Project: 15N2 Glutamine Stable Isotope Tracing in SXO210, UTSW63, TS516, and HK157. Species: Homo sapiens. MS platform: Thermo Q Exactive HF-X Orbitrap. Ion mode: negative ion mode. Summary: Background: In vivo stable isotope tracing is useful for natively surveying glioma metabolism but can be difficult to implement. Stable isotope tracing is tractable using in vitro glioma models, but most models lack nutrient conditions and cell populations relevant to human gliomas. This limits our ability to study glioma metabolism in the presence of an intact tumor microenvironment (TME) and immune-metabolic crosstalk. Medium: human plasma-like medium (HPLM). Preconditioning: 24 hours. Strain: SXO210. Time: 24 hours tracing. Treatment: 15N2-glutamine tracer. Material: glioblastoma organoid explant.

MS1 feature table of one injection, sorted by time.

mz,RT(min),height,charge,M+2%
248.152,3.60,1.8e5,-,-
127.076,3.60,1.7e5,-,-
545.260,3.60,1.6e5,-,-
254.080,3.60,1.5e5,-,-
135.974,3.60,1.5e5,-,-
162.020,3.60,1.5e5,-,-
299.197,3.60,1.5e5,-,-
183.066,3.60,1.4e5,-,-
94.985,3.60,1.4e5,-,-
239.140,3.60,1.4e5,-,-
166.014,3.60,1.3e5,-,-
361.198,3.60,1.2e5,-,-
241.108,3.60,1.0e5,-,-
155.874,3.60,9.9e4,-,-
77.040,3.60,7.8e4,-,-
163.076,3.60,6.7e4,-,-
165.022,3.62,5.4e5,-,-
94.982,3.62,5.0e5,-,-
285.126,3.62,3.5e5,1,-
228.160,3.62,3.4e5,-,-
164.035,3.62,2.7e5,-,-
189.113,3.62,2.7e5,-,-
167.071,3.62,2.3e5,-,-
227.092,3.62,2.2e5,-,-
283.191,3.62,2.2e5,-,-
199.097,3.62,2.2e5,-,-
169.087,3.62,2.1e5,-,-
519.149,3.62,1.9e5,-,-
94.987,3.62,1.7e5,-,-
135.975,3.62,1.6e5,-,-
155.038,3.62,1.6e5,-,-
211.097,3.62,1.6e5,-,-
371.244,3.62,1.5e5,-,-
113.061,3.62,1.4e5,-,-
810.529,3.62,1.3e5,-,-
535.123,3.62,1.3e5,-,-
226.181,3.62,1.0e5,-,-
436.283,3.62,9.5e4,-,-
291.160,3.62,8.9e4,-,-
121.005,3.62,8.7e4,-,-
242.070,3.64,4.0e5,-,-
391.285,3.64,3.7e5,-,-
178.880,3.64,3.3e5,-,-
134.007,3.64,3.2e5,-,-
217.108,3.64,3.0e5,-,-
245.103,3.64,2.7e5,-,-
187.061,3.64,2.3e5,-,-
203.056,3.64,2.0e5,-,-
619.289,3.64,1.9e5,-,-
213.077,3.64,1.9e5,-,-
199.061,3.64,1.9e5,-,-
163.040,3.64,1.6e5,-,-
139.978,3.64,1.5e5,-,-
483.151,3.64,1.4e5,-,-
349.202,3.64,1.2e5,-,-
254.907,3.64,1.2e5,-,-
260.129,3.64,1.1e5,-,-
243.087,3.64,1.1e5,-,-
141.056,3.64,1.0e5,-,-
133.066,3.64,9.9e4,-,-
152.986,3.64,9.9e4,-,-
313.238,3.64,9.3e4,-,-
206.906,3.64,8.3e4,-,-
323.153,3.64,8.2e4,-,-
258.171,3.64,8.0e4,-,-
185.082,3.66,6.0e5,1,-
234.064,3.66,5.8e5,2,-
94.984,3.66,2.6e5,-,-
161.894,3.66,1.2e5,-,-
323.168,3.66,1.2e5,-,-
224.093,3.66,1.2e5,-,-
184.061,3.66,9.1e4,-,-
247.072,3.68,5.2e5,2,-
180.046,3.68,3.5e5,-,-
164.982,3.68,1.5e5,-,-
144.066,3.68,9.2e4,-,-
83.025,3.69,3.7e5,-,-
155.004,3.69,3.1e5,-,-
354.994,3.69,1.6e5,-,-
160.869,3.69,1.4e5,-,-
132.929,3.69,1.2e5,-,-
256.155,3.69,1.1e5,-,-
145.983,3.69,9.7e4,-,-
786.529,3.69,9.5e4,-,-
170.101,3.69,9.2e4,-,-
151.040,3.69,8.2e4,-,-
299.259,3.69,7.6e4,-,-
342.134,3.69,7.4e4,-,-
96.960,3.71,5.9e5,-,-
173.045,3.71,4.8e5,-,-
445.296,3.71,1.7e5,-,-
257.925,3.71,1.4e5,-,-
166.095,3.71,1.1e5,-,-
137.991,3.71,1.1e5,-,-
427.218,3.71,1.1e5,-,-
122.967,3.71,1.1e5,-,-
240.064,3.71,1.0e5,-,-
292.891,3.71,1.0e5,-,-
238.870,3.71,9.5e4,-,-
119.947,3.71,9.5e4,-,-
381.203,3.71,8.7e4,-,-
103.040,3.71,7.6e4,-,-
84.009,3.71,7.6e4,-,-
300.181,3.73,4.8e5,1,-
599.320,3.73,4.1e5,1,-
353.049,3.73,4.0e5,-,-
321.220,3.73,3.9e5,1,-
258.921,3.73,3.7e5,-,-
476.164,3.73,2.7e5,-,-
79.957,3.73,2.7e5,-,-
789.548,3.73,2.0e5,-,-
603.313,3.73,1.8e5,-,-
165.023,3.73,1.8e5,-,-
155.071,3.73,1.4e5,-,-
166.040,3.73,1.3e5,-,-
240.871,3.73,1.2e5,-,-
812.544,3.73,1.1e5,-,-
226.108,3.73,1.0e5,-,-
300.026,3.73,9.3e4,-,-
197.958,3.73,9.3e4,-,-
161.082,3.73,9.2e4,-,-
167.038,3.73,9.1e4,-,-
169.017,3.73,8.7e4,-,-
112.004,3.73,8.1e4,-,-
392.289,3.73,8.0e4,-,-
347.003,3.75,1.5e5,-,-
173.995,3.75,1.3e5,-,-
164.895,3.75,1.2e5,-,-
343.995,3.75,1.2e5,-,-
356.993,3.75,1.1e5,-,-
122.072,3.75,8.7e4,-,-
316.213,3.75,8.3e4,-,-
154.950,3.75,8.0e4,-,-
285.207,3.75,6.6e4,-,-
165.021,3.77,4.2e5,-,-
138.987,3.77,3.4e5,-,-
198.954,3.77,2.9e5,-,-
162.960,3.77,1.1e5,-,-
380.905,3.77,9.0e4,-,-
260.880,3.77,7.7e4,-,-
259.033,3.79,1.1e5,-,-
354.052,3.79,7.7e4,-,-
355.098,3.79,7.6e4,-,-
141.019,3.79,7.5e4,-,-
172.069,3.79,7.5e4,-,-
301.931,3.79,7.0e4,-,-
150.002,3.79,6.3e4,-,-
838.560,3.79,5.8e4,-,-
126.936,3.81,1.9e5,-,-
92.928,3.81,1.6e5,-,-
227.056,3.81,1.1e5,-,-
128.933,3.81,1.1e5,-,-
426.286,3.81,1.0e5,-,-
212.979,3.81,7.2e4,-,-
239.129,3.81,7.2e4,-,-
524.299,3.83,2.1e5,-,-
119.976,3.83,1.6e5,-,-
437.267,3.83,1.6e5,-,-
336.898,3.83,1.3e5,-,-
95.986,3.83,1.0e5,-,-
126.953,3.83,9.2e4,-,-
133.029,3.83,8.9e4,-,-
172.098,3.83,8.3e4,-,-
571.289,3.83,8.2e4,-,-
242.961,3.83,7.2e4,-,-
332.916,3.83,7.0e4,-,-
348.998,3.83,5.9e4,-,-
152.939,3.83,5.7e4,-,-
162.077,3.85,2.2e5,-,-
834.529,3.85,1.4e5,-,-
287.161,3.85,1.0e5,-,-
298.913,3.85,9.3e4,-,-
467.220,3.85,9.2e4,-,-
422.328,3.85,9.1e4,-,-
259.921,3.85,7.7e4,-,-
182.931,3.85,7.3e4,-,-
344.216,3.85,6.9e4,-,-
105.019,3.85,6.5e4,-,-
133.066,3.85,5.5e4,-,-
149.061,3.85,4.5e4,-,-
159.066,3.87,3.2e5,-,-
97.066,3.87,1.4e5,-,-
74.962,3.87,8.7e4,-,-
255.237,3.87,7.5e4,-,-
134.926,3.87,7.0e4,-,-
396.026,3.87,5.9e4,-,-
180.926,3.87,5.4e4,-,-
148.906,3.89,3.5e5,-,-
165.024,3.89,9.7e4,-,-
316.879,3.89,7.4e4,-,-
220.048,3.89,6.2e4,-,-
196.900,3.89,5.8e4,-,-
158.046,3.89,5.4e4,-,-
118.051,3.90,1.9e5,-,-
116.959,3.90,1.3e5,-,-
164.984,3.90,9.1e4,-,-
276.931,3.90,8.3e4,-,-
162.020,3.90,5.9e4,-,-
118.952,3.90,5.6e4,-,-
330.919,3.92,1.1e5,-,-
